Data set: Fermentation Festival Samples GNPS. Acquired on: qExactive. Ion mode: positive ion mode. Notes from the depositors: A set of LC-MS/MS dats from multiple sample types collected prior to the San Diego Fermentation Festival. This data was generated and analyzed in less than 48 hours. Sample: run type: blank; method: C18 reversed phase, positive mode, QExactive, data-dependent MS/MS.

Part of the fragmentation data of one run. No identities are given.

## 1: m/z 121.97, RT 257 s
104.0090 (3)  107.0732 (3)  116.9663 (100)  121.9664 (4)

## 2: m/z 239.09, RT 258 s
105.0340 (7)  163.0755 (5)  174.0716 (4)  192.9480 (15)  239.0887 (100)

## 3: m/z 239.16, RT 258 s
105.0340 (20)  123.0406 (10)  183.1007 (10)  192.9481 (18)  215.9650 (35)  239.1613 (100)

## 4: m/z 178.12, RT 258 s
102.9843 (2)  119.0491 (32)  150.0264 (7)  153.8100 (2)  154.9414 (4)  154.9690 (3)  158.1635 (2)  161.0312 (1)  162.8420 (2)  172.9522 (11)  178.1224 (100)

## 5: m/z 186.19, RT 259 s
106.9635 (44)  116.1081 (43)  130.1227 (100)  163.0275 (91)

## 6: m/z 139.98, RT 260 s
116.9662 (100)  139.9820 (73)

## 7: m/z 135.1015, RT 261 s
105.0699 (6)  107.0493 (22)  107.0858 (100)  109.0649 (7)

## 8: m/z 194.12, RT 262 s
107.0494 (1)  118.9544 (1)  135.0439 (37)  135.1051 (1)  136.1117 (5)  141.9704 (17)  142.9782 (5)  147.1293 (1)  147.9567 (1)  156.9576 (2)  166.0861 (2)  170.9730 (21)  179.0932 (2)  194.1173 (100)

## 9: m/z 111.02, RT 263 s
111.0441 (62)  111.0806 (100)  111.0917 (24)

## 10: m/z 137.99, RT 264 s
114.9710 (100)  137.9866 (64)

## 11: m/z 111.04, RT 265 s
111.0443 (58)  111.0806 (100)  111.0920 (18)

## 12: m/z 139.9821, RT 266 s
116.9662 (100)  139.9819 (72)

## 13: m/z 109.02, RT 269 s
107.0493 (100)

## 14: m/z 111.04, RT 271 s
111.0443 (58)  111.0807 (100)  111.0918 (24)

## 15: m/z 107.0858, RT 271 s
105.0450 (4)  105.0701 (40)  107.0858 (100)

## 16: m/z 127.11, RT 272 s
109.0280 (6)  109.0651 (34)  109.1014 (100)  127.1113 (39)

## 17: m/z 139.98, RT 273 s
111.9687 (3)  116.9662 (100)  139.9820 (72)

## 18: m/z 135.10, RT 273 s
105.0699 (14)  107.0495 (19)  107.0858 (100)  109.0649 (6)

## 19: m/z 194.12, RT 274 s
107.0494 (1)  111.9683 (2)  118.9541 (1)  135.0440 (37)  136.1118 (5)  141.9701 (12)  142.9779 (5)  152.9621 (2)  156.9571 (1)  170.9727 (22)  194.1173 (100)

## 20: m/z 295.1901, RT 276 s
101.0237 (32)  119.0857 (6)  121.1011 (6)  133.1011 (9)  139.1117 (25)  161.0957 (9)  165.0546 (10)  175.1115 (35)  179.1064 (10)  193.1221 (37)  203.1064 (20)  221.1169 (100)  239.1269 (19)  295.1904 (6)

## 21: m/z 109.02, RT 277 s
107.0853 (100)

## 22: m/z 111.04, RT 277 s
111.0443 (56)  111.0807 (100)  111.0920 (27)

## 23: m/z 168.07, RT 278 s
102.9707 (8)  105.9635 (6)  116.9664 (100)  139.9820 (84)  144.9607 (21)  144.9976 (6)  150.0630 (12)  154.9690 (12)  168.0734 (34)

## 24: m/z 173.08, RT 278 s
109.1008 (3)  122.0192 (56)  123.9624 (2)  131.9298 (20)  132.0036 (42)  145.1010 (3)  149.9406 (27)  150.0140 (100)  173.0784 (77)

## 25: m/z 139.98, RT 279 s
111.9688 (3)  116.9662 (100)  139.9820 (67)

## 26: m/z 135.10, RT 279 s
105.0699 (8)  107.0494 (27)  107.0858 (100)  109.0654 (4)

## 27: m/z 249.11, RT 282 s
150.0674 (18)  160.1244 (6)  161.0959 (100)  249.1097 (35)

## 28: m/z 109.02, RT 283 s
107.0853 (100)

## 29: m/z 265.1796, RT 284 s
135.0437 (8)  149.0226 (1)  163.1113 (2)  177.0909 (5)  191.1065 (14)  209.1170 (17)  219.1743 (10)  265.1794 (100)

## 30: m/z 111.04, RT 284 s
102.0220 (100)
